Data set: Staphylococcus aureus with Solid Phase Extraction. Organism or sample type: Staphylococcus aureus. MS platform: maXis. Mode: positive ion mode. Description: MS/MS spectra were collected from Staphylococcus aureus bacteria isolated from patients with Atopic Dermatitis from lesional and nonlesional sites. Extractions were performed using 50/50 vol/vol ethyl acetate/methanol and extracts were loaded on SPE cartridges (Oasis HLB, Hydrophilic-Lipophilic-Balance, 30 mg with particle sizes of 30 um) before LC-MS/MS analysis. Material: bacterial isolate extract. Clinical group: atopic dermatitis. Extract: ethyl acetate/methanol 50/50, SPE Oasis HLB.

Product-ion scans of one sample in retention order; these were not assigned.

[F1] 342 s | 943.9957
Mass, RA
237.1518, 14
278.1476, 16
345.0528, 12
357.1463, 14
371.8641, 9
383.1042, 14
419.9949, 11
561.7195, 8
566.5043, 18
622.0154, 13
732.4656, 12
943.9894, 100

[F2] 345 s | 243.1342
Mass, RA
131.9612, 26
143.0555, 6
229.1828, 15
243.1353, 100

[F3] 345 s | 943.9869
Mass, RA
294.0494, 8
340.8860, 11
354.0150, 13
444.2374, 7
488.9828, 9
540.3192, 15
591.1265, 11
597.1144, 11
640.0536, 9
648.8404, 7
677.0488, 7
699.1315, 8
712.7697, 5
713.8122, 15
724.9914, 6
874.1602, 5
878.9803, 9
888.0257, 8
899.9767, 7
940.9865, 13
943.9873, 100

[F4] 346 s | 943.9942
Mass, RA
159.8897, 5
245.0195, 19
327.1516, 12
344.8797, 6
468.9730, 17
517.3146, 7
537.4759, 11
577.9799, 11
652.9720, 15
660.7173, 14
783.0421, 7
898.7259, 9
902.9995, 13
944.0017, 100

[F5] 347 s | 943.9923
Mass, RA
184.1388, 9
247.0773, 7
285.1450, 8
294.9527, 2
376.8451, 12
402.8882, 5
438.2259, 6
490.2547, 5
575.9449, 6
648.7852, 8
706.2491, 2
779.3293, 5
844.0704, 7
847.0309, 6
855.4548, 9
882.8596, 8
895.0806, 6
943.9889, 100

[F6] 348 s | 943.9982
Mass, RA
165.8034, 4
325.2245, 10
368.8378, 8
409.1474, 7
525.0500, 12
537.4869, 11
633.1943, 7
640.8657, 9
645.9454, 10
840.1608, 9
882.9376, 5
933.3997, 7
943.9991, 100

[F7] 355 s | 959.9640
Mass, RA
216.9315, 14
272.9427, 15
315.1542, 5
449.8711, 14
472.9369, 10
697.7250, 11
712.9299, 8
713.9698, 11
714.9263, 13
717.3401, 10
789.9832, 12
834.8979, 5
896.9270, 5
956.4891, 9
956.7088, 9
957.8586, 11
958.0207, 20
959.9552, 100

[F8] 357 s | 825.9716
Mass, RA
135.0038, 9
199.9699, 10
206.9358, 9
228.9092, 7
230.9250, 10
266.8723, 7
274.9371, 7
319.9379, 9
321.9387, 8
340.1491, 9
367.0132, 6
438.1948, 8
451.9580, 7
459.1803, 9
467.8630, 6
469.8987, 7
469.9367, 6
563.9289, 6
566.9457, 5
582.9551, 6
693.9395, 8
695.9288, 17
698.3857, 6
767.0707, 8
777.3423, 7
782.9852, 7
823.0032, 8
825.9717, 100

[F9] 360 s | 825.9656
Mass, RA
132.8660, 4
229.1563, 12
245.8831, 11
248.9137, 10
250.8815, 12
265.9049, 22
287.9216, 4
330.9568, 12
342.1810, 8
349.9497, 9
399.0905, 3
499.0650, 11
539.9274, 7
553.9459, 5
565.9707, 8
578.9906, 10
579.9417, 8
581.8909, 12
644.0228, 12
646.7657, 3
693.9541, 12
694.0441, 10
695.9876, 4
739.9887, 5
825.9678, 100

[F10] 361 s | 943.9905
Mass, RA
319.9853, 13
357.1896, 7
409.0743, 9
429.1680, 10
451.0041, 14
548.1375, 13
573.1569, 10
595.0560, 10
640.1171, 14
656.0273, 8
674.0216, 11
731.3616, 9
796.5192, 5
812.9147, 12
943.9846, 100

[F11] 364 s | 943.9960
Mass, RA
100.0769, 16
220.1643, 6
434.1971, 6
600.8567, 13
607.6892, 12
648.9918, 12
723.5230, 4
769.7287, 7
849.1118, 8
900.1969, 8
909.1330, 9
944.0004, 100

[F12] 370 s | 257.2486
Mass, RA
89.0610, 78
135.0978, 58
145.1234, 100
238.2235, 30
240.2203, 36
241.0815, 42

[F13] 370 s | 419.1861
Mass, RA
192.9469, 58
281.9473, 69
321.1512, 100
358.1272, 97
376.0050, 36
376.8925, 92

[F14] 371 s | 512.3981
Mass, RA
102.0915, 20
106.9675, 4
123.1171, 48
151.9877, 19
239.0797, 15
250.9715, 11
255.2322, 38
279.0312, 19
312.2928, 73
313.2924, 31
339.2522, 13
339.2963, 15
414.0287, 12
418.1342, 22
419.1948, 8
449.2351, 6
453.0623, 9
499.0609, 10
512.3923, 100

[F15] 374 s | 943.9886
Mass, RA
129.9601, 8
273.1347, 5
299.1809, 6
313.8611, 8
412.6954, 11
495.0518, 6
601.1428, 13
636.7444, 4
753.0328, 3
771.7986, 7
772.9282, 6
836.9572, 7
855.0106, 12
887.3940, 8
904.9955, 13
906.1470, 7
910.6759, 6
928.1858, 7
943.9912, 100

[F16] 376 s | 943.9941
Mass, RA
140.0705, 73
325.1661, 92
379.1104, 45
388.8983, 75
457.2383, 56
477.1564, 100
505.3008, 59
517.3311, 99
608.8265, 25
613.9407, 55
660.1744, 50
696.4373, 72
904.8765, 73

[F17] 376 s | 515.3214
Mass, RA
246.1414, 26
253.0976, 14
260.8362, 18
305.1649, 18
437.2368, 7
476.7717, 15
513.3946, 16
515.3205, 100

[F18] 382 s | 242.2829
Mass, RA
215.4176, 5
242.2848, 100

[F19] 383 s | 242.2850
Mass, RA
192.0056, 16
242.2843, 100

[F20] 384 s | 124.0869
Mass, RA
123.0810, 12
123.0961, 16
124.0414, 12
124.0884, 100

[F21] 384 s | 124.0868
Mass, RA
111.2497, 15
124.0870, 100

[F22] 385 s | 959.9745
Mass, RA
230.1357, 100
281.0760, 65
417.1371, 53
501.0578, 52
634.6772, 28
640.7273, 24
663.2459, 46
700.0909, 39
762.4329, 52
763.0382, 34
820.7329, 46
825.7704, 41
825.9827, 28
869.6011, 28
902.1180, 43
903.5637, 52
957.9838, 41

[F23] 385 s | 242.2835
Mass, RA
145.7155, 3
242.2827, 100

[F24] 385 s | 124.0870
Mass, RA
98.9667, 13
110.9607, 16
124.0848, 100

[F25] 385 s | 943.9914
Mass, RA
144.9605, 10
198.9727, 12
273.0025, 17
351.1988, 9
456.7448, 8
588.3047, 6
643.9841, 7
837.1063, 4
940.0683, 6
943.9913, 100

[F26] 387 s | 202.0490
Mass, RA
164.9364, 100
177.9826, 83
197.0057, 75

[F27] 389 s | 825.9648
Mass, RA
142.9501, 11
171.9507, 12
179.0344, 14
235.9678, 10
245.8848, 19
247.8797, 8
261.9071, 10
263.9000, 28
274.9767, 17
284.8947, 10
315.9008, 13
321.9174, 8
322.9373, 8
337.9005, 13
357.9190, 13
359.8929, 17
374.0598, 14
449.9106, 8
453.9632, 15
469.9061, 10
577.2962, 14
578.6190, 11
581.9615, 22
583.9255, 14
584.9391, 9
712.9976, 12
823.6055, 10
825.9740, 100

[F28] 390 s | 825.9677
Mass, RA
236.9455, 13
244.8629, 15
245.8907, 17
257.9378, 11
266.9991, 14
268.8674, 9
319.9204, 11
329.9801, 11
335.9178, 12
359.8923, 13
435.1868, 13
469.9276, 9
521.1857, 9
538.9858, 8
581.9191, 17
583.9331, 10
584.9009, 8
655.9742, 9
690.7883, 9
693.9316, 14
711.9653, 13
716.3489, 11
720.9326, 12
763.0320, 8
813.6547, 8
821.9600, 13
823.9058, 11
825.9667, 100

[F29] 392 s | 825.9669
Mass, RA
243.8996, 11
247.9032, 11
249.0697, 7
252.9342, 8
263.9040, 9
267.8990, 7
268.1624, 11
300.9815, 11
337.8966, 13
355.8685, 10
355.9072, 5
375.2384, 5
411.9442, 8
449.9147, 19
474.1714, 8
545.9548, 7
565.9466, 7
581.9272, 14
582.9321, 5
682.9418, 8
685.0048, 6
694.9398, 8
715.9372, 6
716.6578, 11
767.9691, 7
789.9774, 9
823.0098, 5
825.9741, 100

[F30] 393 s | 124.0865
Mass, RA
114.9727, 16
124.0866, 100

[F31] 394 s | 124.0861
Mass, RA
123.0777, 12
124.0396, 13
124.0861, 100
124.3788, 3
124.5741, 9

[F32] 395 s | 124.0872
Mass, RA
124.0866, 100

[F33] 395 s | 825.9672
Mass, RA
83.1021, 7
122.9427, 12
198.9770, 14
219.0892, 8
245.8864, 8
259.9356, 12
261.9091, 7
263.9063, 21
270.9475, 13
305.9511, 7
306.8917, 10
327.2769, 14
355.8771, 11
355.9179, 13
360.9007, 7
385.2333, 7
452.9153, 11
466.9168, 7
539.4781, 7
559.9158, 10
584.0132, 14
665.0215, 15
672.6631, 8
694.9597, 8
695.0178, 7
720.9084, 13
722.9817, 8
825.9623, 100

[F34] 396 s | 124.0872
Mass, RA
123.0847, 14
124.0857, 100
124.5788, 4

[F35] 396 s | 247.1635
Mass, RA
124.0844, 100
247.1665, 73

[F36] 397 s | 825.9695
Mass, RA
210.9248, 18
234.9229, 20
244.8866, 16
263.8983, 22
266.8812, 12
315.9084, 8
333.9141, 11
355.9116, 13
357.8951, 16
376.8955, 13
447.9101, 12
451.9129, 24
471.9076, 23
484.7322, 12
490.9213, 17
492.9216, 15
498.9118, 13
575.2919, 20
580.6915, 14
581.9193, 14
596.6215, 11
693.9514, 13
695.9523, 8
696.3941, 9
767.4987, 15
781.8384, 13
822.2886, 13
825.9589, 100

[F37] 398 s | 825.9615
Mass, RA
176.0329, 10
245.8876, 12
247.8969, 6
248.8820, 12
261.9083, 10
336.8848, 7
337.9244, 15
339.8929, 7
360.9496, 10
365.8145, 7
431.1057, 11
469.9273, 6
487.2881, 7
525.2238, 6
538.9390, 7
561.9401, 4
564.8417, 8
582.9591, 7
583.9352, 7
693.9551, 5
789.0505, 6
822.0241, 10
825.9679, 100

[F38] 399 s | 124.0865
Mass, RA
124.0344, 18
124.0854, 100
124.2092, 3

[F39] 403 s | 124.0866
Mass, RA
123.0896, 25
124.0264, 10
124.0367, 13
124.0866, 100

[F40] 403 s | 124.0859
Mass, RA
124.0364, 43
124.0883, 100

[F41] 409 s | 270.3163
Mass, RA
253.2493, 6
270.3184, 100

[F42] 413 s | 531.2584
Mass, RA
213.0369, 99
222.0778, 57
292.9268, 61
310.9201, 90
311.3170, 97
319.1073, 75
375.1702, 64
431.2283, 100
487.2971, 57
491.5005, 33
515.2351, 99
528.2490, 57

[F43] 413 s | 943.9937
Mass, RA
311.2905, 12
328.2345, 15
368.8325, 12
423.0278, 17
460.7590, 14
491.8114, 5
563.9640, 13
659.1910, 11
766.4631, 4
842.1974, 14
860.9751, 12
865.4852, 13
922.8329, 6
943.9894, 100

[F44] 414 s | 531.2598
Mass, RA
311.2899, 10
349.1887, 5
419.2846, 11
431.2306, 9
487.2962, 12
489.3086, 6
516.2464, 10
526.2022, 6
531.2642, 100

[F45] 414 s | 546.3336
Mass, RA
263.0432, 14
264.0463, 30
286.8880, 13
319.0778, 7
319.1086, 30
320.1168, 12
321.1136, 7
337.0984, 12
372.1674, 6
375.1738, 35
376.1242, 10
376.1768, 21
393.1438, 12
408.0323, 6
421.1566, 8
431.1620, 11
431.1971, 9
431.2366, 51
487.1575, 8
487.1996, 12
487.2296, 7
487.2908, 100
488.2875, 27
489.2715, 10
509.2868, 8
521.8490, 8
529.6855, 11

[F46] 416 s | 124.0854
Mass, RA
118.9884, 7
124.0865, 100

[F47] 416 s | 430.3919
Mass, RA
197.9957, 11
311.2983, 64
312.2926, 23
324.9972, 5
349.8605, 7
430.3930, 100

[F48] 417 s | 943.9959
Mass, RA
97.0256, 12
179.1226, 13
274.1495, 10
344.9064, 14
479.9365, 7
531.2483, 11
532.2590, 8
533.2693, 9
623.9667, 7
739.4553, 8
757.8809, 10
883.2411, 8
941.1144, 9
942.3589, 9
943.9915, 100

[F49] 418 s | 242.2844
Mass, RA
241.0961, 18
241.1418, 18
241.2220, 12
242.2036, 7
242.2387, 28
242.2810, 100

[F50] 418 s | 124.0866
Mass, RA
82.0259, 15
124.0857, 100

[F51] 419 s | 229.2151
Mass, RA
98.1085, 8
103.0787, 8
117.0932, 11
125.1224, 10
145.1068, 12
159.1335, 5
211.1969, 7
229.2190, 100
